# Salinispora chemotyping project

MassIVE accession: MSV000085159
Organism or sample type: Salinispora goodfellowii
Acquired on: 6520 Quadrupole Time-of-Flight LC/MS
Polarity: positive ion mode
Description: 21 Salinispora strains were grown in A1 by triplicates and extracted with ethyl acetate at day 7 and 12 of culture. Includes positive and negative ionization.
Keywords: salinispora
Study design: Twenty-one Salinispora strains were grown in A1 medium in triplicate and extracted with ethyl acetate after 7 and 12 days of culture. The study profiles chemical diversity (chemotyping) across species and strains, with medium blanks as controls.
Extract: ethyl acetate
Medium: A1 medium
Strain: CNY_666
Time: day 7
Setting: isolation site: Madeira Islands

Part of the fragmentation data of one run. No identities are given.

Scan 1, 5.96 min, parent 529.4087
167.1088/6%
322.9974/16%
327.2510/2%
382.8481/2%
526.2697/4%
529.4101/100%

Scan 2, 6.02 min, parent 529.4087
163.0735/13%
163.1352/3%
163.9473/3%
292.8722/3%
325.0139/2%
483.9011/3%
526.0062/7%
526.3580/5%
526.9525/5%
529.4042/100%

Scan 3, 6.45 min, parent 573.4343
177.0878/100%
177.1366/4%
178.0947/6%
180.0778/3%
191.0798/6%
207.0981/23%
208.0578/2%
253.1409/17%
253.7616/2%
404.3209/5%

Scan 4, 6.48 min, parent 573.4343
176.1806/3%
177.0869/100%
177.1573/2%
178.0883/13%
193.1141/5%
207.0468/10%
207.0994/17%
253.1453/2%
285.1585/14%
471.3158/3%

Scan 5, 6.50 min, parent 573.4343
207.0972/50%
253.1436/33%
283.1516/21%
329.1848/67%
359.1927/51%
418.8002/13%
465.3525/51%
466.8471/13%
541.4089/100%
541.5701/13%

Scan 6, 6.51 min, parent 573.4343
177.0843/51%
177.0983/20%
207.0958/99%
253.1302/31%
283.1510/100%
329.1898/72%
358.2645/78%
358.3016/13%
465.2612/42%
565.4077/26%

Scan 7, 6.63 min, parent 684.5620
313.0255/3%
415.2501/5%
667.5352/14%
668.0924/5%
684.5692/100%
